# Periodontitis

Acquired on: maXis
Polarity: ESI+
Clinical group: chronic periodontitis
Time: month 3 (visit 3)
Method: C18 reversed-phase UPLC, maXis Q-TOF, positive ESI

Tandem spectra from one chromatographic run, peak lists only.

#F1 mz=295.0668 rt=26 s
(120.081, 42.1%), (132.102, 20.2%), (159.027, 100.0%), (160.030, 14.4%), (164.932, 13.9%)
(166.086, 57.1%), (176.063, 15.1%), (186.080, 13.5%), (276.110, 13.2%), (280.118, 19.4%)

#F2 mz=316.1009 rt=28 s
(136.078, 9.1%), (137.048, 12.2%), (166.055, 9.1%), (182.081, 18.9%), (183.082, 11.0%)
(188.068, 27.7%), (244.079, 8.7%), (296.114, 13.5%), (298.088, 12.8%), (316.099, 100.0%)

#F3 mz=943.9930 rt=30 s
(176.067, 9.3%), (177.060, 7.6%), (210.047, 22.6%), (226.046, 7.6%), (627.458, 8.3%)
(717.575, 8.4%), (760.328, 8.3%), (776.951, 7.5%), (930.334, 7.8%), (943.989, 100.0%)

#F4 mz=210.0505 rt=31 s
(110.979, 10.0%), (115.969, 11.2%), (125.941, 8.9%), (132.102, 100.0%), (133.109, 14.3%)
(142.988, 14.9%), (184.969, 9.7%), (185.977, 7.3%), (186.966, 6.7%), (210.051, 19.1%)

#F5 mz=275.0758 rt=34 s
(162.938, 11.9%), (180.920, 13.4%), (180.947, 35.4%), (198.929, 48.6%), (216.941, 34.1%)
(230.939, 14.6%), (234.952, 100.0%), (235.952, 23.4%), (236.953, 18.2%), (275.073, 34.1%)

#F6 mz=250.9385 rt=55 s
(191.938, 7.9%), (194.909, 6.8%), (198.930, 22.1%), (200.951, 12.0%), (212.945, 9.5%)
(214.917, 7.4%), (216.940, 31.2%), (234.952, 100.0%), (235.951, 15.0%), (239.935, 6.8%)

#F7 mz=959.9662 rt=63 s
(687.987, 4.9%), (797.338, 5.2%), (811.246, 5.1%), (959.964, 100.0%)

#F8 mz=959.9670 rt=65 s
(227.091, 4.0%), (640.195, 4.1%), (788.233, 4.1%), (816.723, 2.7%), (959.963, 100.0%)

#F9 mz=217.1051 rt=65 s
(116.070, 6.5%), (142.950, 6.3%), (155.919, 11.8%), (166.921, 6.5%), (186.044, 6.7%)
(191.943, 10.7%), (194.942, 9.0%), (200.947, 15.7%), (209.955, 8.5%), (217.106, 100.0%)

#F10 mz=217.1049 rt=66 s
(116.073, 11.7%), (136.929, 9.4%), (152.103, 7.4%), (154.944, 10.4%), (162.944, 7.7%)
(168.159, 8.0%), (176.936, 8.0%), (199.952, 7.8%), (201.950, 12.8%), (217.106, 100.0%)

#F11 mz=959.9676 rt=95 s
(677.454, 6.1%), (807.302, 5.0%), (880.616, 5.7%), (959.964, 100.0%)

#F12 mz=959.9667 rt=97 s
(263.876, 3.6%), (883.558, 5.4%), (959.963, 100.0%)

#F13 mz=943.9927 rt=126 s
(566.763, 4.9%), (630.720, 4.9%), (839.619, 3.5%), (853.685, 4.8%), (873.126, 4.8%)
(943.992, 100.0%)

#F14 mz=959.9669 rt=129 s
(670.098, 7.0%), (720.643, 4.8%), (883.115, 4.9%), (959.964, 100.0%)

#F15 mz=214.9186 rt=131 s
(115.968, 17.4%), (116.932, 21.8%), (133.978, 37.5%), (138.965, 26.8%), (144.081, 100.0%)
(150.960, 20.2%), (152.953, 24.0%), (156.967, 37.0%), (191.940, 26.3%), (200.947, 24.0%)

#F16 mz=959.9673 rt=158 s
(761.107, 4.8%), (895.075, 4.8%), (957.982, 3.1%), (959.965, 100.0%)

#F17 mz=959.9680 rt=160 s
(957.968, 2.7%), (959.967, 100.0%)

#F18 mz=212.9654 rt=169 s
(124.974, 42.5%), (125.986, 29.8%), (133.980, 100.0%), (134.943, 17.8%), (134.979, 20.8%)
(142.985, 50.9%), (163.964, 17.9%), (173.966, 14.6%), (184.975, 14.0%), (209.947, 19.8%)

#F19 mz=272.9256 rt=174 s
(198.933, 32.9%), (214.922, 20.6%), (216.938, 33.6%), (224.995, 12.5%), (234.952, 100.0%)
(239.954, 11.8%), (252.961, 39.3%), (257.968, 27.8%), (260.916, 11.7%), (269.913, 19.6%)

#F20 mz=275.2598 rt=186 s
(180.948, 11.4%), (198.932, 31.0%), (213.926, 13.5%), (214.917, 12.6%), (216.941, 55.9%)
(218.941, 11.3%), (234.952, 100.0%), (235.953, 22.5%), (252.959, 29.0%), (257.969, 25.4%)

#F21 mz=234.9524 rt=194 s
(152.948, 17.7%), (158.929, 18.6%), (182.934, 17.4%), (185.919, 16.4%), (191.942, 16.1%)
(195.917, 21.4%), (198.930, 28.0%), (216.939, 49.0%), (222.944, 12.7%), (234.953, 100.0%)

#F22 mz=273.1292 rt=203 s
(198.934, 21.3%), (214.914, 12.7%), (216.940, 32.9%), (221.922, 11.4%), (234.951, 100.0%)
(252.964, 23.2%), (257.970, 15.4%), (260.915, 7.4%), (261.930, 8.4%), (273.133, 7.1%)

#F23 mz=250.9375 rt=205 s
(194.909, 16.1%), (198.931, 50.5%), (200.949, 13.8%), (203.939, 13.4%), (216.942, 64.7%)
(221.920, 12.8%), (232.934, 11.5%), (234.951, 100.0%), (235.944, 15.9%), (249.115, 17.8%)

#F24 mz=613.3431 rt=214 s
(310.097, 6.2%), (320.140, 6.5%), (389.925, 6.2%), (422.006, 6.2%), (480.427, 6.1%)
(488.740, 6.3%), (498.460, 6.2%), (508.783, 7.1%), (530.217, 6.7%), (613.339, 100.0%)

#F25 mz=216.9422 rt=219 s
(113.060, 100.0%), (134.938, 19.6%), (152.949, 10.3%), (161.961, 12.1%), (173.930, 15.8%)
(174.980, 13.7%), (182.937, 16.2%), (191.937, 13.7%), (200.946, 21.1%), (201.955, 14.8%)

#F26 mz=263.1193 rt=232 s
(128.049, 21.8%), (146.060, 100.0%), (158.995, 10.4%), (182.949, 9.2%), (185.908, 15.7%)
(230.931, 13.0%), (234.953, 10.8%), (236.950, 19.4%), (244.936, 18.2%), (263.117, 28.7%)

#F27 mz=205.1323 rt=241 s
(120.953, 2.7%), (134.938, 2.9%), (166.957, 3.8%), (173.933, 3.8%), (174.986, 3.6%)
(178.121, 41.2%), (179.124, 6.2%), (184.971, 5.0%), (196.129, 2.9%), (205.131, 100.0%)

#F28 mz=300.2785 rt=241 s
(140.142, 17.3%), (182.062, 9.7%), (194.908, 24.6%), (230.926, 17.7%), (257.244, 15.9%)
(260.917, 13.0%), (263.738, 11.2%), (276.934, 9.9%), (290.899, 13.1%), (300.277, 100.0%)

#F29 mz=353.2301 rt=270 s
(194.907, 16.3%), (236.904, 13.6%), (248.939, 16.7%), (250.936, 14.6%), (263.931, 9.9%)
(277.933, 11.0%), (282.907, 9.5%), (290.896, 12.9%), (327.887, 9.6%), (353.230, 100.0%)

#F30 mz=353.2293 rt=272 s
(194.905, 13.8%), (230.930, 16.6%), (280.905, 12.5%), (290.899, 15.4%), (297.899, 14.0%)
(320.856, 10.5%), (323.895, 14.8%), (330.384, 13.6%), (330.883, 13.1%), (353.229, 100.0%)

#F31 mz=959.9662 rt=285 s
(239.221, 9.1%), (284.102, 6.7%), (726.163, 9.3%), (804.649, 11.0%), (829.370, 9.3%)
(853.122, 9.0%), (948.456, 9.8%), (959.964, 100.0%)

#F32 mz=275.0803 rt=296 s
(134.943, 17.4%), (161.008, 16.2%), (180.947, 20.9%), (198.932, 53.2%), (216.940, 64.2%)
(234.953, 100.0%), (235.952, 22.5%), (252.965, 23.6%), (257.967, 37.7%), (275.077, 18.3%)

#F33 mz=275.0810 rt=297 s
(180.946, 11.1%), (198.931, 50.0%), (198.959, 13.1%), (214.918, 12.1%), (216.942, 56.8%)
(234.950, 100.0%), (235.950, 12.3%), (252.965, 38.5%), (257.967, 12.1%), (258.965, 9.7%)

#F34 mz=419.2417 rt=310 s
(138.969, 10.6%), (199.089, 9.8%), (244.265, 10.7%), (281.835, 10.0%), (313.202, 9.4%)
(329.908, 17.0%), (366.857, 10.7%), (373.432, 10.8%), (396.183, 9.8%), (419.242, 100.0%)

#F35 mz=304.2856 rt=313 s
(212.925, 3.6%), (218.894, 4.0%), (227.877, 4.2%), (238.130, 3.8%), (253.272, 3.9%)
(256.264, 14.6%), (257.267, 6.5%), (263.921, 4.0%), (269.918, 5.5%), (304.285, 100.0%)

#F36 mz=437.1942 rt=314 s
(314.853, 10.4%), (330.383, 6.8%), (332.861, 8.5%), (350.876, 7.5%), (360.863, 10.7%)
(370.868, 6.9%), (378.873, 13.7%), (396.877, 10.4%), (414.885, 10.5%), (437.192, 100.0%)

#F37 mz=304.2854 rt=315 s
(205.111, 7.6%), (208.905, 7.6%), (251.910, 8.1%), (256.267, 15.1%), (263.901, 16.6%)
(269.919, 11.0%), (273.916, 7.0%), (281.911, 14.1%), (290.901, 7.0%), (304.283, 100.0%)

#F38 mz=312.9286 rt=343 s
(106.096, 76.9%), (167.062, 73.9%), (168.017, 50.0%), (201.951, 56.7%), (224.891, 64.9%)
(290.901, 80.6%), (292.913, 79.8%), (293.935, 49.2%), (294.920, 100.0%), (300.906, 84.3%)

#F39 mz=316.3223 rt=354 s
(106.086, 16.6%), (198.954, 1.8%), (232.935, 1.6%), (258.908, 2.0%), (260.910, 1.3%)
(290.900, 1.7%), (295.927, 1.3%), (298.307, 2.1%), (299.318, 1.8%), (316.322, 100.0%)

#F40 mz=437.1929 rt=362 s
(262.919, 9.3%), (278.912, 6.8%), (303.121, 6.7%), (334.816, 8.0%), (368.889, 19.9%)
(379.869, 9.0%), (396.875, 13.3%), (414.889, 10.7%), (416.859, 6.6%), (437.192, 100.0%)

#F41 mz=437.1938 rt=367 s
(303.323, 8.8%), (336.922, 12.7%), (360.853, 9.2%), (368.885, 16.1%), (378.866, 9.2%)
(380.386, 8.6%), (396.878, 11.3%), (403.063, 8.6%), (414.895, 15.9%), (437.192, 100.0%)

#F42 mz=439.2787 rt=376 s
(128.033, 7.9%), (350.877, 8.0%), (352.241, 8.6%), (368.884, 5.3%), (378.877, 8.2%)
(380.860, 5.1%), (396.875, 10.4%), (437.191, 44.7%), (437.265, 5.7%), (439.277, 100.0%)

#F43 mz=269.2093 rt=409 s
(200.095, 6.1%), (204.883, 5.9%), (206.901, 7.0%), (219.119, 6.0%), (228.926, 10.3%)
(236.152, 6.3%), (243.032, 5.8%), (244.931, 5.8%), (245.164, 10.6%), (269.209, 100.0%)

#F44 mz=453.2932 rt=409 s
(128.037, 7.6%), (193.946, 7.7%), (285.273, 10.9%), (325.899, 7.7%), (353.814, 7.2%)
(366.262, 10.2%), (414.850, 12.1%), (420.859, 9.7%), (432.869, 9.6%), (453.294, 100.0%)

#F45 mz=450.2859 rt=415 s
(128.033, 18.4%), (213.021, 21.1%), (231.032, 24.6%), (341.244, 15.9%), (366.259, 60.6%)
(379.305, 22.3%), (391.300, 17.1%), (427.110, 19.8%), (435.278, 36.2%), (450.286, 100.0%)

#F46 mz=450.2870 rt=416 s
(128.032, 22.6%), (341.235, 20.2%), (366.260, 100.0%), (367.279, 25.2%), (405.161, 17.3%)
(414.857, 29.7%), (432.868, 17.8%), (434.877, 18.4%), (435.287, 33.1%), (450.285, 51.5%)

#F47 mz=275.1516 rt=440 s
(198.931, 26.0%), (214.914, 15.7%), (216.940, 51.2%), (217.940, 12.9%), (230.936, 14.3%)
(234.950, 100.0%), (252.924, 14.3%), (252.962, 19.3%), (257.964, 37.0%), (260.921, 13.4%)

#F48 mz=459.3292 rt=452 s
(152.985, 8.7%), (191.938, 8.3%), (194.986, 8.5%), (308.908, 11.3%), (375.797, 13.2%)
(397.850, 9.1%), (398.868, 8.5%), (406.012, 8.4%), (418.329, 9.2%), (459.329, 100.0%)

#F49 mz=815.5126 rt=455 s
(98.921, 7.3%), (259.129, 7.3%), (492.180, 8.1%), (815.513, 100.0%)

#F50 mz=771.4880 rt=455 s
(658.701, 6.8%), (743.122, 5.2%), (767.522, 6.9%), (771.482, 100.0%)

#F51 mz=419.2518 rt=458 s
(137.045, 11.2%), (313.200, 11.7%), (319.193, 13.5%), (320.892, 13.2%), (330.376, 12.1%)
(339.849, 12.5%), (351.189, 33.1%), (369.198, 14.7%), (371.368, 12.2%), (419.251, 100.0%)

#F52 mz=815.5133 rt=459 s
(195.767, 2.4%), (345.976, 2.4%), (426.894, 2.7%), (656.713, 2.0%), (730.414, 2.7%)
(737.223, 2.5%), (756.785, 2.4%), (813.301, 1.6%), (815.511, 100.0%)

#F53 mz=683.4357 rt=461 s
(170.176, 2.6%), (199.095, 4.9%), (443.324, 3.3%), (488.059, 2.7%), (597.322, 3.4%)
(598.331, 2.7%), (599.327, 3.7%), (636.723, 2.7%), (644.729, 3.1%), (683.433, 100.0%)

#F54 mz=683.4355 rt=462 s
(359.210, 2.2%), (557.305, 1.6%), (587.714, 2.2%), (597.322, 2.2%), (598.314, 2.0%)
(603.048, 2.4%), (627.703, 2.4%), (643.723, 2.6%), (680.354, 1.9%), (683.433, 100.0%)

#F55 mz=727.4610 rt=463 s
(227.967, 1.0%), (258.135, 0.9%), (259.112, 0.9%), (287.148, 1.1%), (347.669, 0.9%)
(463.249, 0.8%), (491.391, 1.0%), (592.768, 1.1%), (681.705, 1.0%), (727.461, 100.0%)

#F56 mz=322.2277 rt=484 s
(131.001, 23.4%), (217.127, 17.3%), (267.161, 22.7%), (285.178, 21.2%), (286.176, 15.6%)
(290.897, 21.2%), (300.924, 14.9%), (303.183, 16.0%), (320.233, 25.8%), (322.225, 100.0%)

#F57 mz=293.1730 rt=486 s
(136.929, 15.4%), (172.949, 8.7%), (181.052, 12.1%), (212.926, 10.4%), (251.907, 11.7%)
(260.916, 10.9%), (269.920, 14.8%), (278.902, 12.2%), (283.687, 10.9%), (293.173, 100.0%)

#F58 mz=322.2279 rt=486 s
(233.930, 75.9%), (249.093, 72.3%), (282.253, 72.3%), (288.242, 74.7%), (290.896, 66.3%)
(290.990, 69.9%), (291.894, 65.1%), (292.905, 72.3%), (320.223, 75.9%), (322.230, 100.0%)

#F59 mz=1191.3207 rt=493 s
(270.316, 100.0%), (271.317, 32.0%), (922.009, 22.1%), (923.008, 9.2%), (924.041, 4.6%)

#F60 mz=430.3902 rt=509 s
(229.070, 6.0%), (308.936, 4.6%), (311.294, 100.0%), (311.921, 4.9%), (312.296, 26.5%)
(313.299, 5.9%), (337.203, 5.0%), (350.870, 8.0%), (379.235, 4.4%), (430.388, 44.8%)

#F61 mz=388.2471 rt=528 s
(176.103, 13.0%), (186.921, 9.3%), (214.928, 10.9%), (297.899, 11.8%), (319.914, 12.7%)
(323.223, 10.8%), (338.893, 9.8%), (354.880, 9.0%), (371.260, 12.2%), (388.247, 100.0%)

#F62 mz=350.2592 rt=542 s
(112.028, 19.2%), (131.002, 11.1%), (149.011, 4.0%), (223.049, 12.9%), (231.145, 15.8%)
(295.190, 6.7%), (313.205, 10.9%), (314.210, 2.2%), (331.216, 10.5%), (350.259, 100.0%)

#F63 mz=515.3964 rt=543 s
(112.025, 11.1%), (223.047, 18.0%), (231.143, 24.0%), (313.205, 8.7%), (350.258, 100.0%)
(350.758, 34.7%), (351.762, 10.3%), (387.241, 6.7%), (406.250, 8.1%), (515.400, 22.0%)

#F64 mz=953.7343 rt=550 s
(293.180, 13.8%), (295.193, 14.5%), (311.189, 14.6%), (313.207, 21.5%), (331.214, 31.0%)
(369.226, 11.8%), (623.454, 100.0%), (624.456, 43.7%), (625.468, 18.9%), (953.729, 27.4%)

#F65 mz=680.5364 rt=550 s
(231.144, 10.8%), (350.260, 52.6%), (350.761, 26.6%), (351.261, 6.9%), (353.269, 100.0%)
(354.271, 15.9%), (387.242, 3.5%), (515.399, 47.8%), (515.900, 31.1%), (516.400, 9.5%)

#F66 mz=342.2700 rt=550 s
(109.099, 8.3%), (123.025, 9.5%), (151.146, 8.7%), (207.071, 12.2%), (223.154, 30.4%)
(224.153, 13.8%), (279.223, 15.8%), (313.274, 8.7%), (333.249, 17.4%), (342.269, 100.0%)

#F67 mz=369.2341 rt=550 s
(112.028, 5.9%), (131.002, 6.8%), (149.012, 4.7%), (223.050, 9.1%), (295.196, 7.2%)
(313.205, 6.8%), (331.216, 9.8%), (350.258, 100.0%), (350.761, 56.5%), (351.260, 10.5%)

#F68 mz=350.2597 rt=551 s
(112.027, 3.6%), (131.001, 5.0%), (149.012, 3.4%), (223.049, 6.0%), (231.143, 4.9%)
(295.195, 6.7%), (313.206, 9.0%), (331.217, 7.9%), (332.218, 2.8%), (350.259, 100.0%)

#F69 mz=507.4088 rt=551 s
(207.070, 25.0%), (209.068, 14.2%), (313.272, 20.5%), (342.270, 100.0%), (342.769, 77.6%)
(343.270, 25.8%), (371.261, 54.4%), (372.268, 13.8%), (389.274, 34.8%), (507.405, 20.9%)

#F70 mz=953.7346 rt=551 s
(295.194, 22.5%), (311.190, 11.7%), (313.206, 32.5%), (331.217, 29.1%), (369.231, 9.7%)
(387.238, 9.2%), (623.454, 100.0%), (624.457, 37.4%), (625.458, 14.7%), (953.736, 37.2%)

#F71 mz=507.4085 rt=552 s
(104.041, 15.5%), (313.276, 21.1%), (342.269, 100.0%), (342.770, 91.8%), (343.266, 45.0%)
(343.774, 29.5%), (371.263, 34.5%), (373.261, 16.2%), (389.277, 19.1%), (507.401, 19.1%)

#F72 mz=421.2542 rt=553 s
(321.202, 10.5%), (346.228, 6.7%), (350.762, 7.1%), (353.266, 100.0%), (354.270, 19.0%)
(355.272, 7.9%), (378.720, 6.9%), (401.264, 6.6%), (407.688, 7.2%), (419.338, 6.8%)

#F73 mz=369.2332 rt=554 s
(112.027, 5.6%), (131.002, 7.5%), (223.048, 7.3%), (295.192, 7.0%), (313.206, 8.2%)
(331.214, 8.2%), (350.259, 100.0%), (350.761, 35.6%), (351.262, 12.5%), (359.266, 4.1%)

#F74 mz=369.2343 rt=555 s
(112.028, 9.2%), (131.001, 6.9%), (295.194, 9.2%), (313.202, 9.8%), (317.199, 6.9%)
(331.215, 18.0%), (350.258, 100.0%), (350.759, 53.8%), (351.263, 12.0%), (351.757, 6.4%)

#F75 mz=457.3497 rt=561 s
(295.195, 44.8%), (296.196, 13.1%), (313.204, 75.6%), (314.212, 26.3%), (331.214, 100.0%)
(369.228, 13.6%), (387.238, 14.5%), (415.238, 38.7%), (416.240, 11.9%), (457.350, 55.6%)

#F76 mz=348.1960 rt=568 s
(161.132, 6.6%), (193.035, 11.4%), (219.173, 31.1%), (220.178, 9.1%), (290.895, 7.4%)
(313.148, 6.1%), (317.142, 20.9%), (318.142, 6.4%), (335.152, 36.5%), (348.195, 100.0%)

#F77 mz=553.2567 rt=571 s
(318.928, 3.8%), (376.271, 5.1%), (419.179, 11.7%), (420.187, 5.3%), (464.327, 3.9%)
(504.343, 4.2%), (550.621, 3.7%), (550.638, 5.2%), (551.625, 4.5%), (553.255, 100.0%)

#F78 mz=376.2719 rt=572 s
(149.013, 63.6%), (208.141, 39.7%), (223.049, 56.9%), (261.108, 40.4%), (321.205, 49.7%)
(329.888, 44.4%), (350.858, 39.7%), (357.226, 42.4%), (357.265, 56.9%), (376.273, 100.0%)

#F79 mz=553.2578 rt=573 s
(219.027, 1.5%), (226.100, 1.7%), (279.719, 1.5%), (376.272, 2.9%), (419.186, 7.4%)
(420.187, 4.2%), (431.160, 1.5%), (463.684, 1.5%), (550.628, 2.2%), (553.255, 100.0%)

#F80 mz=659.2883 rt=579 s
(121.103, 5.2%), (219.171, 3.5%), (313.215, 3.7%), (325.213, 3.6%), (336.222, 5.7%)
(391.164, 7.1%), (433.180, 5.5%), (456.238, 4.9%), (546.310, 6.2%), (659.288, 100.0%)

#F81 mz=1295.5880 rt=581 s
(659.287, 100.0%), (659.392, 3.8%), (660.290, 37.6%), (661.294, 10.9%), (662.297, 2.6%)
(977.431, 3.6%), (977.939, 3.2%), (978.430, 3.3%), (979.451, 2.2%), (1295.587, 15.8%)

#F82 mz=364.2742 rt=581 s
(112.029, 14.2%), (130.999, 10.9%), (223.050, 10.1%), (279.121, 9.5%), (281.182, 11.5%)
(309.207, 12.8%), (317.910, 9.3%), (327.221, 26.1%), (345.240, 15.6%), (364.274, 100.0%)

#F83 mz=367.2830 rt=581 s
(131.002, 8.9%), (148.117, 6.5%), (149.014, 10.0%), (272.887, 7.6%), (315.211, 6.5%)
(317.229, 7.6%), (327.217, 7.0%), (350.275, 11.2%), (364.780, 7.3%), (367.284, 100.0%)

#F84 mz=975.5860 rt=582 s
(335.219, 4.7%), (337.233, 2.6%), (339.285, 18.5%), (340.292, 3.3%), (637.314, 2.3%)
(659.286, 100.0%), (660.291, 27.4%), (660.360, 2.8%), (661.295, 7.7%), (975.591, 9.1%)

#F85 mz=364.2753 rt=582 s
(121.042, 30.8%), (131.001, 42.1%), (288.090, 26.2%), (307.094, 37.9%), (309.210, 34.2%)
(319.193, 33.3%), (328.968, 27.5%), (337.205, 27.1%), (343.267, 47.9%), (364.271, 100.0%)

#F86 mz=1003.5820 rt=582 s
(364.321, 7.9%), (367.281, 7.9%), (369.290, 8.7%), (659.285, 100.0%), (660.294, 28.5%)
(660.433, 8.1%), (661.285, 17.4%), (685.433, 21.0%), (686.455, 9.3%), (691.312, 14.9%)

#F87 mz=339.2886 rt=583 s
(169.084, 3.8%), (224.158, 4.3%), (230.931, 4.7%), (260.110, 4.8%), (280.900, 3.6%)
(328.229, 4.3%), (336.316, 4.7%), (336.782, 15.8%), (337.342, 4.3%), (339.288, 100.0%)

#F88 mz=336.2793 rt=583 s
(130.999, 13.8%), (189.135, 13.2%), (205.154, 15.2%), (288.894, 13.4%), (290.895, 11.2%)
(310.087, 14.5%), (314.714, 14.1%), (319.200, 12.1%), (329.192, 13.0%), (336.281, 100.0%)

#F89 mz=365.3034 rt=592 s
(149.014, 2.1%), (170.960, 2.1%), (234.036, 2.4%), (300.881, 2.3%), (303.236, 2.3%)
(313.205, 2.9%), (331.218, 3.9%), (332.202, 2.6%), (337.210, 3.5%), (365.303, 100.0%)

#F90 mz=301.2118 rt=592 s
(107.085, 4.0%), (182.067, 4.9%), (194.914, 5.3%), (240.236, 11.1%), (258.253, 34.5%)
(259.254, 3.5%), (267.178, 5.0%), (267.913, 4.9%), (276.268, 5.3%), (301.211, 100.0%)

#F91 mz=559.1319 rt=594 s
(196.135, 2.6%), (241.979, 2.5%), (292.260, 5.9%), (301.212, 100.0%), (302.215, 23.5%)
(303.218, 9.1%), (310.238, 2.5%), (311.107, 3.7%), (513.131, 4.4%), (559.130, 34.6%)

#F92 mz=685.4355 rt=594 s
(184.077, 9.5%), (301.199, 12.3%), (353.262, 10.3%), (365.300, 11.6%), (366.308, 9.0%)
(381.270, 10.4%), (382.276, 7.0%), (428.261, 6.6%), (683.454, 9.5%), (685.432, 100.0%)

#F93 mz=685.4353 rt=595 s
(301.223, 11.5%), (331.219, 9.8%), (340.293, 9.4%), (353.276, 12.2%), (365.304, 22.3%)
(366.310, 16.4%), (547.518, 10.2%), (639.486, 9.4%), (641.412, 13.3%), (685.432, 100.0%)

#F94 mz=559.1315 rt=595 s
(295.126, 7.8%), (295.192, 6.9%), (300.359, 9.5%), (301.212, 100.0%), (302.212, 29.9%)
(303.223, 12.3%), (324.263, 9.8%), (391.753, 8.3%), (557.364, 7.2%), (559.131, 58.4%)

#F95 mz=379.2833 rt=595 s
(200.135, 8.6%), (278.922, 8.5%), (295.196, 56.2%), (296.199, 9.0%), (313.205, 74.1%)
(314.212, 15.3%), (315.206, 10.6%), (331.214, 100.0%), (332.224, 16.4%), (379.282, 52.0%)

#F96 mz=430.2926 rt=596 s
(315.761, 7.5%), (318.172, 5.6%), (322.859, 4.6%), (386.836, 6.9%), (427.333, 8.1%)
(427.782, 5.8%), (428.341, 6.7%), (430.295, 100.0%)

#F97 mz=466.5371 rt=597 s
(308.083, 7.7%), (331.259, 8.9%), (345.237, 8.2%), (416.850, 10.2%), (425.168, 7.9%)
(441.346, 8.1%), (443.162, 16.2%), (444.163, 7.5%), (463.314, 9.4%), (466.532, 100.0%)

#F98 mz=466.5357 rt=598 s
(281.021, 8.3%), (313.206, 10.1%), (331.208, 8.7%), (442.187, 7.3%), (444.170, 6.3%)
(463.282, 7.9%), (464.290, 5.4%), (466.534, 100.0%)

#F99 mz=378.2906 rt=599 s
(112.028, 19.9%), (121.034, 3.1%), (131.001, 7.1%), (149.012, 5.8%), (223.051, 9.4%)
(245.159, 10.0%), (323.228, 5.3%), (341.237, 10.6%), (359.246, 7.3%), (378.290, 100.0%)

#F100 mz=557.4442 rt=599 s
(112.028, 21.1%), (223.048, 15.1%), (245.158, 20.8%), (323.228, 6.2%), (359.245, 7.8%)
(378.290, 100.0%), (378.791, 39.0%), (379.290, 9.9%), (415.272, 8.8%), (557.443, 18.6%)

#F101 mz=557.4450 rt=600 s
(112.028, 100.0%), (131.002, 10.5%), (223.049, 22.7%), (245.159, 98.6%), (341.237, 15.1%)
(359.245, 9.7%), (378.289, 85.9%), (378.791, 43.4%), (415.272, 18.4%), (557.444, 18.1%)

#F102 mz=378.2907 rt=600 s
(112.027, 20.8%), (121.033, 3.2%), (131.000, 7.3%), (149.011, 5.0%), (223.050, 13.5%)
(245.159, 7.4%), (323.225, 8.8%), (341.238, 10.1%), (359.246, 12.2%), (378.290, 100.0%)

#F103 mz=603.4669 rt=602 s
(157.128, 5.8%), (246.153, 9.5%), (321.210, 68.0%), (322.210, 20.4%), (339.220, 100.0%)
(340.224, 36.4%), (357.230, 24.7%), (358.233, 15.3%), (480.476, 6.6%), (603.460, 36.9%)

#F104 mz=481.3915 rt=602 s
(321.204, 58.1%), (323.224, 80.6%), (339.222, 49.2%), (340.261, 100.0%), (340.760, 53.9%)
(341.236, 89.2%), (359.244, 66.7%), (441.224, 34.9%), (443.273, 60.5%), (461.302, 29.5%)

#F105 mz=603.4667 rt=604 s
(321.210, 66.7%), (322.213, 18.6%), (323.219, 7.2%), (339.221, 100.0%), (340.222, 47.3%)
(341.224, 7.9%), (357.231, 31.2%), (358.236, 11.7%), (601.461, 7.7%), (603.470, 24.1%)

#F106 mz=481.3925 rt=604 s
(172.114, 48.9%), (323.226, 79.7%), (324.235, 49.5%), (340.263, 93.4%), (341.240, 100.0%)
(342.241, 49.5%), (349.763, 51.1%), (359.243, 75.8%), (439.136, 49.5%), (479.347, 50.0%)

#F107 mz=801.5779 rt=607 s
(323.227, 35.9%), (341.236, 78.0%), (359.246, 59.9%), (397.261, 18.2%), (443.267, 100.0%)
(444.273, 23.3%), (461.280, 18.1%), (755.569, 28.0%), (756.577, 21.3%), (801.571, 39.8%)

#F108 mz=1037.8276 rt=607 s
(321.213, 35.5%), (339.224, 43.8%), (341.237, 27.1%), (359.245, 16.1%), (679.518, 100.0%)
(680.520, 39.4%), (681.525, 16.2%), (685.432, 17.4%), (685.535, 19.7%), (1037.827, 31.9%)

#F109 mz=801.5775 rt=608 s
(323.226, 58.4%), (341.236, 59.3%), (359.249, 51.3%), (397.263, 21.5%), (415.275, 18.8%)
(443.268, 100.0%), (444.272, 29.0%), (755.566, 55.3%), (756.573, 25.1%), (801.573, 39.4%)

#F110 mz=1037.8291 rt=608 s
(323.226, 27.0%), (327.226, 15.0%), (339.220, 31.5%), (341.236, 26.5%), (359.243, 18.3%)
(397.258, 20.1%), (679.520, 100.0%), (680.521, 45.0%), (681.525, 14.0%), (1037.829, 43.9%)

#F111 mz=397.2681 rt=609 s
(112.028, 6.7%), (130.999, 5.0%), (223.048, 11.5%), (323.228, 5.6%), (341.234, 11.9%)
(359.244, 13.6%), (360.250, 3.7%), (378.289, 100.0%), (378.791, 42.3%), (379.293, 15.6%)

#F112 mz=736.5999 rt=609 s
(245.158, 3.4%), (378.291, 31.0%), (378.792, 16.7%), (379.293, 5.7%), (381.301, 100.0%)
(382.302, 47.7%), (383.304, 3.2%), (557.443, 17.8%), (557.946, 11.8%), (558.447, 3.9%)

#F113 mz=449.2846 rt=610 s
(364.107, 7.7%), (381.296, 100.0%), (382.299, 33.3%), (383.314, 11.3%), (404.286, 10.3%)
(431.304, 5.3%), (447.336, 6.1%)

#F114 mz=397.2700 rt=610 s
(131.002, 5.6%), (149.010, 10.1%), (223.049, 5.2%), (323.225, 11.3%), (341.237, 16.7%)
(359.246, 9.7%), (360.249, 5.5%), (378.288, 100.0%), (378.791, 49.6%), (379.293, 21.1%)

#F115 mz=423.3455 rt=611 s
(123.087, 7.6%), (131.000, 6.2%), (179.034, 7.8%), (339.231, 7.8%), (368.244, 7.6%)
(380.298, 6.1%), (402.263, 7.5%), (413.066, 7.9%), (421.286, 11.5%), (423.343, 100.0%)

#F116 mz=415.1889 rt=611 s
(116.050, 6.4%), (116.072, 8.7%), (172.117, 28.6%), (300.141, 6.2%), (381.244, 7.7%)
(413.269, 5.1%), (413.342, 5.3%), (413.382, 5.4%), (415.188, 100.0%)

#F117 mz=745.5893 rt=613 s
(184.073, 58.7%), (381.297, 54.9%), (382.300, 100.0%), (383.304, 74.2%), (384.307, 20.2%)
(385.233, 20.0%), (386.231, 10.5%), (566.441, 16.0%), (570.930, 9.7%), (745.585, 12.5%)

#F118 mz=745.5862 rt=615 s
(184.073, 100.0%), (381.295, 71.4%), (382.300, 95.9%), (383.304, 86.2%), (385.239, 64.9%)
(386.246, 14.0%), (391.319, 18.2%), (566.942, 14.7%), (605.551, 14.0%), (745.593, 36.6%)
